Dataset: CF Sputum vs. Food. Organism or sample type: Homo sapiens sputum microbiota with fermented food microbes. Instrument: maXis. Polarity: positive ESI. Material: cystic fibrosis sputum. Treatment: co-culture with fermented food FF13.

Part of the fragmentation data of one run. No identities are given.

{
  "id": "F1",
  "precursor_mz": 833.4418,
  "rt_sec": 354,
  "peak_mz": [105.0587,184.0746,185.0768,226.0865,278.1291,303.2315,343.1301,405.2654,413.1183,419.2457,437.1944,437.2665,438.1975,438.3229,439.2032,467.0147,522.9365,551.4852,553.2465,555.1414,555.3431,593.8040],
  "h": [7,17,12,7,6,8,6,8,7,15,100,13,28,6,9,7,7,7,6,7,6,6]
}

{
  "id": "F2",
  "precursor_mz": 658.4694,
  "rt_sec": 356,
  "peak_mz": [94.0665,125.1284,129.1403,136.9396,142.9434,151.1104,209.9550,244.2619,245.2653,288.2874,289.2848,303.2298,325.1599,339.2565,345.1731,371.0760,371.9841,420.2395,461.1653,471.0917,537.1461,549.2563],
  "h": [11,12,9,11,10,10,9,100,27,23,13,9,11,11,9,9,10,10,9,9,9,11]
}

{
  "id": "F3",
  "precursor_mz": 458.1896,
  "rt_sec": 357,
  "peak_mz": [119.0908,134.1048,135.0792,142.9378,227.1996,266.9881,267.1278,282.2794,283.0938,291.1844,317.1801,319.1938,319.2687,320.1954,321.2323,335.8124,337.2051,338.2105,339.2041,360.2127,391.1405,418.1718],
  "h": [7,11,11,8,11,9,10,8,11,8,8,42,13,16,10,10,100,27,7,8,8,10]
}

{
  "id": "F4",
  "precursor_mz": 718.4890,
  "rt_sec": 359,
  "peak_mz": [122.0826,184.0725,256.2631,288.2890,289.2885,290.3003,294.9042,302.7420,303.2610,304.2856,305.2883,310.2715,326.9981,332.9669,339.2469,340.2519,437.1926,439.1521,575.1688,577.5150,577.5931,578.5395],
  "h": [7,19,6,13,7,6,7,6,6,100,9,6,7,6,14,9,15,6,6,10,7,10]
}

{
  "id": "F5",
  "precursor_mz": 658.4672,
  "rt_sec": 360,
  "peak_mz": [69.9790,192.8055,201.0847,221.1554,226.2722,229.0074,243.2430,244.2627,245.2673,288.2905,297.0073,303.2410,310.2729,314.8908,332.3128,371.1875,374.0923,385.1650,424.1693,491.1390,581.0715,585.7383],
  "h": [7,8,8,7,7,7,7,100,40,13,9,7,10,8,8,7,9,7,7,9,9,7]
}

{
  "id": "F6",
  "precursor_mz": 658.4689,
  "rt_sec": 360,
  "peak_mz": [88.9274,94.1186,98.9838,168.1010,174.0732,185.1652,226.2541,240.1432,244.2643,245.2650,246.9398,288.2864,299.2621,304.2829,311.7029,319.1909,335.2594,340.2606,437.1932,454.7634,516.2897,529.2424],
  "h": [6,5,5,5,5,5,5,5,100,24,5,12,5,6,5,7,5,5,8,5,4,5]
}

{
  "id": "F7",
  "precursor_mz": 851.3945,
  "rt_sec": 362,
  "peak_mz": [86.1045,119.0816,120.0881,142.9449,204.0861,223.1489,266.1702,325.7046,335.2480,392.8760,415.2144,416.2077,425.1473,436.8381,437.1938,437.4034,438.1957,439.2076,493.4887,497.1979,501.2374,662.6033],
  "h": [5,7,4,5,4,4,4,5,4,5,6,7,5,4,100,7,36,11,5,4,4,8]
}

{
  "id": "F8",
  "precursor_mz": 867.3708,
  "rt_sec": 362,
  "peak_mz": [134.9971,160.8761,250.0290,259.1729,294.9684,301.1697,349.1989,388.2014,429.0459,437.1921,438.2118,453.1659,453.2482,454.1705,455.1682,455.8698,489.1271,592.7916,605.5482,606.5673,643.0638,711.5409],
  "h": [9,7,7,7,9,8,7,7,11,16,7,100,15,37,11,10,8,7,10,7,7,7]
}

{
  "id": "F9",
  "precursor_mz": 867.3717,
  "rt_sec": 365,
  "peak_mz": [143.0783,269.0354,284.8696,356.1728,415.2143,437.1916,438.2033,438.2776,451.2140,453.1683,454.1674,455.1734,455.2163,534.9792,565.1136,591.5496,593.0638,597.0399,605.5527,617.0706,744.6558,809.7784],
  "h": [10,9,9,8,8,26,15,8,8,100,56,27,11,8,9,9,12,8,13,9,9,14]
}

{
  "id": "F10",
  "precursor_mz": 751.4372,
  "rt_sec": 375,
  "peak_mz": [137.1325,142.9472,176.0665,183.0449,184.0728,197.1153,198.0850,204.0917,335.2130,335.2478,337.2329,339.2780,340.2160,407.3605,412.1811,437.1922,438.1957,439.1983,466.8725,478.2238,480.1950,577.2478],
  "h": [9,8,9,9,12,8,9,10,7,8,26,9,9,8,8,100,46,8,7,7,8,8]
}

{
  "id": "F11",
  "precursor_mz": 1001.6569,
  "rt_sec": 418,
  "peak_mz": [104.1072,164.0002,184.0750,185.0787,323.2811,437.2296,443.3066,446.9048,482.3626,485.2687,506.3339,522.3547,523.2963,523.3547,524.2953,544.3398,545.3397,578.8549,669.4106,718.5267,770.7935,890.4921],
  "h": [13,9,18,9,9,8,9,9,13,11,12,100,9,28,8,15,9,9,10,9,9,9]
}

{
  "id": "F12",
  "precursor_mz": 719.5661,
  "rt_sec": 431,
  "peak_mz": [53.0269,86.0953,97.0991,104.1080,184.0728,185.0758,186.0787,204.0885,209.1148,220.1835,264.2668,264.3191,265.2531,282.2729,326.2755,421.2307,421.2729,422.2380,435.2237,577.5165,578.5223,580.5350],
  "h": [4,4,7,4,100,9,5,13,5,4,8,4,5,5,5,29,6,10,4,34,19,4]
}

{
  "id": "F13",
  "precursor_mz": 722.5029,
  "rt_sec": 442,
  "peak_mz": [89.0583,125.0012,133.0824,139.0666,165.0931,167.1066,177.1131,184.0727,185.0735,186.0756,247.2059,264.2673,291.2310,327.2019,335.2556,353.2209,578.5209,579.5231,580.5234,705.4783,719.5844,722.5011],
  "h": [5,4,13,3,6,5,5,100,9,7,14,4,15,4,4,4,16,4,6,6,3,4]
}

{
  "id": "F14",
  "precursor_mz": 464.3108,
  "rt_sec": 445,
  "peak_mz": [100.0763,104.1052,111.0399,112.0876,125.0749,140.0719,166.0863,186.0884,208.1327,216.1025,221.1549,232.0733,264.2699,281.1772,303.7313,314.2308,319.2296,346.3481,373.2346,385.3709,386.2846,464.3060],
  "h": [15,20,34,15,17,18,15,16,14,21,18,14,15,15,18,14,14,17,14,14,15,100]
}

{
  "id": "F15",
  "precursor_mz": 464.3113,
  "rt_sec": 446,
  "peak_mz": [73.9635,84.0419,107.0813,156.0764,165.0990,177.1656,184.0711,186.0939,253.1031,293.2164,319.2191,322.3199,337.1580,342.2947,349.2399,351.2488,369.2860,386.2770,391.2075,433.3348,441.1573,448.2794],
  "h": [78,74,86,91,73,78,82,81,65,72,91,68,78,66,66,72,68,100,73,62,62,69]
}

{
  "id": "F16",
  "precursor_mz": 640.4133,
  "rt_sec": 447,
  "peak_mz": [121.0988,133.0824,143.1423,153.9138,184.0704,201.0618,221.1669,272.0037,301.1379,314.6928,324.2991,342.3287,347.2146,359.2467,361.2400,363.2495,364.2820,365.2847,390.2841,502.1285,514.4706,640.4094],
  "h": [13,19,13,13,12,13,15,13,32,13,16,14,27,14,15,15,57,24,13,12,15,100]
}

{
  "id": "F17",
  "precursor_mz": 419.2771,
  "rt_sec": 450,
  "peak_mz": [106.0698,109.1006,121.0631,122.0678,133.0665,136.0479,138.0936,142.0601,159.9600,173.1330,185.0922,223.2235,252.1525,255.1727,270.2745,276.1043,293.1357,306.3218,321.1344,339.2275,359.2661,419.2772],
  "h": [7,7,14,5,6,7,5,11,6,5,6,6,6,7,11,5,11,5,6,6,6,100]
}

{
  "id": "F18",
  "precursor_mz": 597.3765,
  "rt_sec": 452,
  "peak_mz": [95.1067,138.0516,149.0245,149.0504,204.0865,205.0834,258.2717,265.2605,279.1534,280.2352,283.2640,301.1420,317.1098,318.2142,319.0491,319.1631,319.2243,320.2316,321.2034,321.2399,323.2570,595.3837],
  "h": [6,6,19,5,7,7,5,17,7,6,10,43,12,6,6,5,100,13,7,11,6,65]
}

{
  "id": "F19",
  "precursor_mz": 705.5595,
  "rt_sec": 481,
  "peak_mz": [109.1005,121.0714,125.0150,137.1281,184.0726,185.0773,204.0863,279.2656,291.2385,311.2592,333.2024,339.2892,340.2957,340.3302,347.2648,350.2701,350.2996,407.2403,407.2712,564.5340,565.5394,658.3779],
  "h": [6,7,8,7,100,11,6,10,6,11,6,31,11,12,8,7,8,7,10,30,21,6]
}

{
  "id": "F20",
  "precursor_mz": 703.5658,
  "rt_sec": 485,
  "peak_mz": [86.0953,123.0843,184.0726,185.0763,186.0759,189.9151,247.0707,294.2008,316.1790,339.2906,340.2863,347.2517,359.2551,378.2699,393.2584,393.3215,561.4950,562.5156,564.5349,565.5420,566.5483,605.5525],
  "h": [16,9,100,9,10,10,8,9,8,20,11,13,8,17,9,11,10,10,50,24,9,15]
}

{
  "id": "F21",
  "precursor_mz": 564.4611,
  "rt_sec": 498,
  "peak_mz": [105.0057,126.0573,149.0267,162.1368,175.1105,189.0095,199.0796,210.0933,221.1161,261.1384,265.1421,269.8903,270.2803,271.2830,293.2062,303.1948,321.2061,322.2011,547.4542,561.4969,562.5065,564.4628],
  "h": [6,5,5,5,5,5,5,5,16,5,7,5,66,11,6,6,39,9,6,10,7,100]
}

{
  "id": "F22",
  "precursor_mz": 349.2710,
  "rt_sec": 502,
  "peak_mz": [48.0098,79.0576,86.0928,94.0667,96.0785,108.0753,109.0779,111.0779,119.0863,124.9993,134.1097,137.1423,149.1355,184.0728,210.8637,257.1869,264.2686,265.2684,267.2584,331.2681,334.3505,347.3043],
  "h": [11,11,12,14,11,16,11,11,11,29,11,16,15,66,12,12,100,12,12,12,11,11]
}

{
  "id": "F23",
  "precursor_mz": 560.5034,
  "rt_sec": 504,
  "peak_mz": [86.0992,110.1038,130.9382,151.0742,155.1034,165.1710,235.1366,265.1472,265.2747,270.2799,276.2269,277.1825,282.1723,298.1701,307.2205,321.2019,361.2672,363.2914,396.3720,422.3703,540.4603,560.5001],
  "h": [13,12,14,15,14,14,13,20,16,39,15,12,14,14,12,15,12,12,12,19,15,100]
}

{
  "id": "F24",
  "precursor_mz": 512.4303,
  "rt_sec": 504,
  "peak_mz": [97.8933,106.0679,106.0822,113.0962,135.0021,157.0871,192.0336,208.0818,213.1105,233.0775,259.2825,269.1989,270.2792,271.2792,272.3094,275.0982,279.2415,452.3413,493.5602,509.5589,510.5593,512.4303],
  "h": [22,19,19,24,20,23,19,18,43,17,24,18,100,41,19,20,18,22,31,26,81,86]
}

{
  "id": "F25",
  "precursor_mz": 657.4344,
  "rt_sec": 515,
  "peak_mz": [149.0594,163.1114,164.1119,219.1738,259.1669,267.1210,268.1248,323.1838,324.1909,379.2545,415.1758,416.1790,416.2139,433.1862,434.1850,471.2366,472.2306,489.2464,527.2965,528.3050,549.9546,583.3603],
  "h": [10,9,8,9,15,96,25,100,11,20,28,8,9,17,6,14,6,15,18,14,6,10]
}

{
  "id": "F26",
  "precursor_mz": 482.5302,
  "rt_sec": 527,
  "peak_mz": [107.1081,118.0817,125.0019,147.0910,147.1175,166.0890,179.1689,205.1583,230.2512,254.2840,258.2747,259.2808,282.3119,286.3069,360.3224,371.2675,462.4468,464.5151,479.5295,480.4497,480.5519,482.5283],
  "h": [19,16,17,16,21,21,19,16,19,33,25,18,25,27,18,16,27,44,17,16,72,100]
}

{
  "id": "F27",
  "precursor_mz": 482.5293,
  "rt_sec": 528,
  "peak_mz": [97.1002,104.1155,121.0989,132.1051,137.0513,141.1021,152.9930,184.0819,215.0445,240.2787,254.2829,264.2606,270.3117,274.7286,282.3154,339.2974,350.0431,365.3167,402.2341,451.4234,480.5485,482.5301],
  "h": [11,16,11,13,12,11,10,11,12,10,21,10,18,12,11,10,12,10,11,10,29,100]
}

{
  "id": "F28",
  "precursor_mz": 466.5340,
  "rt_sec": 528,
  "peak_mz": [97.0453,107.0444,107.0856,133.0802,146.0683,167.0769,184.0724,187.0471,188.0733,201.0282,214.0738,240.1031,271.1228,298.2691,328.0411,345.1696,362.3138,419.3560,430.1301,447.2409,464.4026,466.5340],
  "h": [8,10,9,10,10,8,22,10,8,10,9,8,10,8,12,8,9,10,9,9,9,100]
}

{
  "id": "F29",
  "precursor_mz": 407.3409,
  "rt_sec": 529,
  "peak_mz": [95.0873,108.0835,110.0933,119.0832,123.1198,124.9996,140.0722,144.1360,182.0843,183.0910,184.0735,195.0912,196.0957,244.9883,251.0380,262.2578,264.2695,279.1514,324.1859,331.1231,391.1922,407.3427],
  "h": [8,8,7,8,7,6,7,8,18,11,14,6,9,8,6,8,15,6,6,6,6,100]
}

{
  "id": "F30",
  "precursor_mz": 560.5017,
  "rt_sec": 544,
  "peak_mz": [120.0819,135.0738,164.0845,219.1737,265.1473,270.2796,277.2521,279.1851,285.2493,302.2101,359.6708,369.3520,392.3850,397.3521,409.3867,423.3857,429.3480,515.2704,523.9931,533.4866,558.5817,560.5024],
  "h": [3,3,3,3,3,3,3,3,3,3,3,3,4,3,3,8,3,3,3,3,4,100]
}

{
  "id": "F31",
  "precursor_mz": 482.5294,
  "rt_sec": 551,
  "peak_mz": [52.0514,85.0253,130.0478,141.0785,149.0213,152.0528,184.0721,201.1692,207.2050,227.2599,230.2492,231.2478,254.2824,255.2865,258.2768,282.3127,283.3168,297.2025,464.5180,467.4578,480.5488,482.5280],
  "h": [7,7,7,7,7,7,7,8,7,8,14,8,27,7,14,14,7,7,24,7,32,100]
}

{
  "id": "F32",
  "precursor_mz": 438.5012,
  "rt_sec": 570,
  "peak_mz": [95.0504,111.0456,115.0151,139.1116,149.1377,158.0949,159.0336,183.0022,184.0767,203.1955,212.2339,226.2601,269.2702,279.3307,285.8870,326.3079,333.0211,385.3482,394.4543,422.4294,436.3966,438.5041],
  "h": [8,7,6,6,6,6,7,6,6,6,7,6,7,6,5,17,6,6,6,9,7,100]
}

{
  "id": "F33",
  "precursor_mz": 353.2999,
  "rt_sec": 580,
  "peak_mz": [86.0971,91.0563,98.9797,109.0963,124.9987,125.0769,165.1629,184.0727,185.0750,198.1047,213.1552,224.1747,230.1355,235.1744,242.9327,256.2023,264.2679,265.2698,280.2082,295.2691,313.1783,333.3401],
  "h": [8,10,8,8,17,10,8,100,16,10,8,9,14,9,13,9,74,28,8,10,8,9]
}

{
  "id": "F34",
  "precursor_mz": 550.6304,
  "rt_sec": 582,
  "peak_mz": [85.0766,101.0733,124.0821,132.1052,163.1124,165.1299,173.1304,183.1314,184.0759,206.0934,211.1638,226.1765,241.0961,247.2430,283.2615,298.3139,299.0663,311.2874,335.1613,363.2833,502.5302,550.6273],
  "h": [11,13,12,11,13,14,11,11,11,13,13,12,11,10,18,19,11,11,11,12,10,100]
}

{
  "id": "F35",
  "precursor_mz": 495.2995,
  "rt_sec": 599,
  "peak_mz": [121.0983,178.0768,184.0704,240.2640,255.2961,268.2995,270.3127,278.2881,282.2849,287.3158,300.1151,338.2903,350.3286,381.3117,418.3017,423.2314,478.5359,492.2531,492.5483,493.2768,493.5519,495.3009],
  "h": [8,7,8,10,7,10,9,9,9,13,7,7,7,7,7,7,9,7,8,7,9,100]
}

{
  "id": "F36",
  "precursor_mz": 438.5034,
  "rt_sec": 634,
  "peak_mz": [82.0692,93.0737,95.0854,125.0975,166.0739,166.1635,169.7910,172.1406,187.1126,230.1459,255.1888,271.1721,293.1727,328.1386,347.2263,383.3610,390.3005,403.3435,405.3757,407.3456,423.4941,438.5029],
  "h": [6,7,4,5,5,5,6,5,4,5,5,5,5,5,8,5,5,5,5,5,4,100]
}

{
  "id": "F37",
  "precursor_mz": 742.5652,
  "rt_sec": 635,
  "peak_mz": [95.0881,124.9971,184.0736,185.0736,260.1657,325.2739,601.5167,603.5353,604.5387,605.5457,683.4969,684.5005,742.5762],
  "h": [3,2,100,2,2,3,4,31,15,6,5,2,5]
}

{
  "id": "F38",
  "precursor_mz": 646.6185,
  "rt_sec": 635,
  "peak_mz": [109.0696,141.1637,251.1279,252.2687,262.2539,264.2692,265.2687,271.2803,282.2796,283.2825,285.2424,299.2567,351.3129,368.3973,458.4084,599.4958,602.6295,630.6102,632.6381,643.4933,644.5048,646.6268],
  "h": [9,10,9,15,35,100,25,10,22,9,11,14,8,8,9,9,9,10,9,9,9,27]
}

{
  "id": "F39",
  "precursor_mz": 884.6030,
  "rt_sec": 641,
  "peak_mz": [172.1167,184.0746,185.0784,214.1259,228.2014,253.2738,284.0156,305.9829,356.2247,433.3263,493.3784,547.3707,555.2210,605.1386,622.4090,675.6521,760.5779,865.6693,881.5161,881.7039,882.6675,884.6065],
  "h": [12,17,9,9,9,10,9,9,8,8,9,8,8,9,9,9,9,9,12,14,13,100]
}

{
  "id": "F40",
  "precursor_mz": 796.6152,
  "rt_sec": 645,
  "peak_mz": [86.0953,107.0846,119.0859,133.0846,164.0050,184.0736,185.0753,260.2011,264.2683,377.3434,602.5866,651.5324,652.5386,654.5500,656.5701,659.6040,735.5491,782.6569,792.5997,794.5371,794.6106,794.7333],
  "h": [5,4,5,8,5,100,8,7,13,5,6,6,7,11,5,4,5,4,4,4,10,5]
}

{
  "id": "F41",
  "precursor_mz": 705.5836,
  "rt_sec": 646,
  "peak_mz": [95.0821,135.1143,158.0247,165.1628,184.0737,185.0773,265.2629,279.2668,339.2894,340.2955,341.2986,365.2615,562.5250,563.5008,564.5021,565.5198,565.5591,566.5499,605.5511,702.5423,702.6639,703.5267],
  "h": [6,6,4,6,100,8,5,6,30,14,4,4,4,25,4,5,5,4,5,4,4,6]
}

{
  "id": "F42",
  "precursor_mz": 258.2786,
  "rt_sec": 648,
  "peak_mz": [96.0665,120.0750,130.0683,132.0592,133.0981,137.1372,146.0558,147.0683,156.0918,160.1131,162.0557,174.0938,175.0641,176.0624,184.0467,184.1276,185.0729,186.0965,188.0676,195.0889,199.1215,212.1061],
  "h": [14,12,13,17,13,12,12,33,14,13,13,17,100,13,13,13,14,14,15,12,14,12]
}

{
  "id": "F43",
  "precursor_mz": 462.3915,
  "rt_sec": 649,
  "peak_mz": [81.0674,85.0638,101.0714,107.0877,112.1132,124.1211,151.1285,155.0358,163.0979,169.0355,177.1527,182.1000,235.1303,242.2812,251.1656,264.2738,304.2139,333.2863,338.2692,359.1392,420.3510,462.3964],
  "h": [45,48,66,42,43,41,41,45,44,65,52,42,48,82,53,60,55,41,45,53,70,100]
}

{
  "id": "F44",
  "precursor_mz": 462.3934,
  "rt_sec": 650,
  "peak_mz": [119.0822,121.1059,125.0844,135.1224,141.0766,145.1045,149.0217,149.0460,184.0773,188.1504,205.1932,242.2556,243.2281,252.2289,264.2485,334.7766,420.2941,420.3471,421.3548,459.3077,459.4725,462.3936],
  "h": [31,40,32,35,40,38,34,32,38,31,34,37,37,31,31,34,32,55,46,33,34,100]
}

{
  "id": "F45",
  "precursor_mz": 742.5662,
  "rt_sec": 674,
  "peak_mz": [86.0973,121.0979,124.0876,135.1175,146.9830,184.0445,184.0730,197.1382,325.2717,337.2791,339.2903,433.3149,599.5217,601.5153,603.5294,604.5365,605.5488,606.5753,651.4553,683.4993,684.5076,742.5700],
  "h": [5,5,6,5,10,5,100,5,9,6,5,5,7,5,24,18,29,5,5,8,8,13]
}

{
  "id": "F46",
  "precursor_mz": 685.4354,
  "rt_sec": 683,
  "peak_mz": [95.0872,109.1005,113.0621,147.0668,172.9602,186.1238,205.1013,251.1305,260.3039,264.2618,291.2659,305.2092,429.0915,446.2616,495.4030,547.4707,583.4497,618.5253,682.6386,683.4258,683.5411,685.4312],
  "h": [24,13,14,16,16,14,17,14,15,28,14,14,15,15,16,23,14,15,14,14,22,100]
}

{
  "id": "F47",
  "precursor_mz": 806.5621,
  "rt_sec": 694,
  "peak_mz": [86.0977,101.0714,133.1488,141.0643,141.1160,142.1010,143.0826,144.1122,145.1147,146.9758,147.0643,148.0882,164.0152,184.0728,185.0694,213.1496,339.2964,623.5020,624.5066,625.5107,749.5046,806.5635],
  "h": [12,11,6,6,6,6,45,19,6,7,7,9,7,100,11,7,6,6,6,6,7,10]
}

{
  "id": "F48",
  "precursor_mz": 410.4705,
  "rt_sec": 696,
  "peak_mz": [84.0820,121.1032,125.0048,125.0684,137.1281,141.1327,162.0939,184.0729,185.0747,199.1329,207.2118,210.2201,221.1759,242.2834,244.2948,268.0775,320.3211,350.2512,362.2645,369.2747,408.4330,410.4703],
  "h": [12,12,14,13,12,11,12,10,13,10,16,11,13,15,11,12,11,14,12,10,11,100]
}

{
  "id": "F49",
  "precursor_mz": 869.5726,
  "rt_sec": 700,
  "peak_mz": [124.0900,124.9974,135.9830,149.0690,165.1116,166.1430,171.0780,178.1170,184.0730,201.1720,202.1063,203.1250,204.1092,206.1125,206.1542,207.1243,208.1093,209.1080,209.1357,210.1166,211.0772,667.6067],
  "h": [7,7,8,11,22,9,7,7,12,7,8,7,7,8,8,100,33,12,7,7,7,7]
}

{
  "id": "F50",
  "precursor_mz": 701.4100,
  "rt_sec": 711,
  "peak_mz": [81.0711,95.0840,164.0091,177.1106,184.0732,245.2222,266.2879,275.7020,279.2635,280.2675,309.1434,311.3071,337.2735,339.2917,340.2924,364.2675,490.4439,551.3232,561.5206,605.5583,606.5461,701.4113],
  "h": [11,11,10,11,80,10,13,10,26,12,12,13,17,85,17,16,11,12,19,15,12,100]
}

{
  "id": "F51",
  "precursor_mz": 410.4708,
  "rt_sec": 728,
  "peak_mz": [78.0059,88.0710,97.1024,107.0898,113.0243,118.0581,120.0796,121.1034,124.1078,137.1283,147.0936,165.1708,174.1389,212.2370,214.2586,242.2811,300.2225,349.3167,370.1620,408.2528,408.4204,410.4732],
  "h": [12,11,11,14,15,12,13,12,11,13,11,12,12,11,14,11,12,13,12,12,29,100]
}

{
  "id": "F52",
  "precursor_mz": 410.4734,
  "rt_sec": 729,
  "peak_mz": [53.9663,123.1246,129.0685,135.1202,160.0812,174.1026,179.1404,214.2113,214.2608,228.2310,264.2730,280.2394,281.1286,297.2206,305.1410,340.3058,345.2705,360.9391,365.2110,369.3946,408.3583,410.4715],
  "h": [7,12,8,8,8,9,9,8,8,9,11,13,9,8,9,9,7,9,8,14,13,100]
}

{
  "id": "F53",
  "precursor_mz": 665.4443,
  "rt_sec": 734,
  "peak_mz": [184.0715,252.2717,271.2443,282.2810,410.4046,439.2025,487.4678,495.2658,496.2702,498.2752,507.5025,536.5753,551.3362,552.3229,607.3913,608.3931,629.3777,662.5986,662.7471,663.4571,663.5887,663.6479],
  "h": [20,20,18,26,24,40,21,91,35,23,19,20,61,25,100,27,41,19,19,20,19,23]
}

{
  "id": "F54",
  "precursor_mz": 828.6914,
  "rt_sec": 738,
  "peak_mz": [184.0742,203.1761,255.1444,264.2689,265.2708,278.2823,282.2814,311.2859,322.2779,396.3837,618.6197,630.6166,631.6251,648.6257,649.6357,650.6623,687.6249,689.6387,773.5054,810.6594,824.6277,825.6651],
  "h": [100,13,11,42,16,11,18,15,12,13,22,25,25,27,22,12,13,32,15,21,12,16]
}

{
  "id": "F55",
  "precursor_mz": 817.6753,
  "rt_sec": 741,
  "peak_mz": [109.0984,125.0017,179.1450,184.0733,184.1080,185.0790,186.0262,186.0859,196.0342,227.2059,265.2424,299.0625,333.2748,633.5676,636.6213,639.6053,656.6058,659.6075,675.6226,676.6317,814.6320,817.6768],
  "h": [5,9,5,100,5,21,5,7,5,6,5,6,5,7,6,8,7,7,7,9,6,11]
}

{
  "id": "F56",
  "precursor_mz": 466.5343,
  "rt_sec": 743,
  "peak_mz": [95.0487,123.0759,124.0880,149.1429,186.1270,212.2285,218.1977,242.2890,247.0746,254.2499,285.1217,309.3111,315.1593,350.3116,361.3314,362.2350,422.3867,450.4742,450.5140,464.2321,464.4973,466.5333],
  "h": [7,6,6,5,6,5,6,8,6,11,6,6,6,5,6,5,6,6,7,6,6,100]
}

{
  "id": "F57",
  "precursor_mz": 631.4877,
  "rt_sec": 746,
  "peak_mz": [123.0919,166.1660,190.1072,210.2203,233.1683,237.1462,247.2430,264.2679,277.2152,279.9990,282.2320,311.2855,313.2651,461.3983,575.5023,583.5541,594.3474,609.4161,628.5117,629.5366,629.5992,631.4897],
  "h": [13,13,16,13,13,13,13,41,13,15,14,13,26,13,18,15,13,19,13,20,22,100]
}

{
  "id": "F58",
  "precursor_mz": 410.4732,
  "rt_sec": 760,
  "peak_mz": [74.9347,98.1002,115.1116,123.0828,124.0839,137.0566,144.1437,149.0971,170.1492,184.0742,189.1062,193.0989,197.1528,203.2221,225.1561,226.2521,228.2298,256.1623,265.1932,294.2127,365.1702,410.4769],
  "h": [15,13,14,14,13,14,11,13,11,21,11,13,12,15,15,12,11,16,13,11,11,100]
}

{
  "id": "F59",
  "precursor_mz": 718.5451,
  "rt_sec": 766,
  "peak_mz": [101.0713,116.0686,120.9634,123.0956,125.0009,131.0813,142.0957,149.1305,161.1312,179.1745,184.0735,185.0749,225.1493,239.2383,308.2886,339.2857,540.2101,561.4739,575.4947,577.5150,578.5242,579.5282],
  "h": [4,4,3,4,7,3,4,3,4,4,100,8,3,4,5,8,4,3,5,44,24,6]
}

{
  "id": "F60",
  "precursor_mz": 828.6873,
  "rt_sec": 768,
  "peak_mz": [97.1077,115.1129,146.9818,166.1031,184.0722,227.2023,252.2674,264.2673,265.2712,266.2827,282.2790,385.3813,618.6116,630.6185,631.6186,633.6202,645.4916,648.6240,649.6321,650.6302,770.4849,810.6817],
  "h": [20,18,22,18,96,23,25,100,51,18,18,20,34,86,57,20,18,52,59,23,25,38]
}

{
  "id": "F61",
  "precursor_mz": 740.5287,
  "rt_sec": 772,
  "peak_mz": [120.0884,121.1035,146.9804,150.1032,184.0729,185.0789,225.1375,291.1512,313.2704,330.2848,441.2434,577.6078,599.5024,599.5678,600.5139,601.5013,602.5465,603.5384,603.6497,697.4954,738.6422,740.5332],
  "h": [15,20,12,13,100,20,13,12,18,19,12,14,33,23,17,22,13,13,14,16,18,18]
}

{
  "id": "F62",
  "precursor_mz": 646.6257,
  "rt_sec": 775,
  "peak_mz": [124.0882,136.0646,165.1074,180.1982,189.0595,202.1041,220.0725,222.0645,252.2707,253.2719,261.8725,264.2682,265.2709,266.3012,280.2760,282.2784,288.2928,366.3176,614.6222,630.6179,632.6436,644.6004],
  "h": [11,9,10,10,10,11,10,10,21,11,10,100,17,10,16,32,10,10,15,12,20,11]
}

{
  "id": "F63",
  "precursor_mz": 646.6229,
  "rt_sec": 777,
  "peak_mz": [93.0706,197.1969,211.2044,250.2686,252.2696,253.2688,262.2523,264.2683,270.3218,281.2046,281.8850,282.2795,285.2356,335.3070,349.2592,438.8233,524.4796,602.6254,632.6357,643.5734,644.5836,646.6266],
  "h": [7,7,7,6,7,6,13,100,7,6,7,21,6,7,7,7,6,8,11,9,8,40]
}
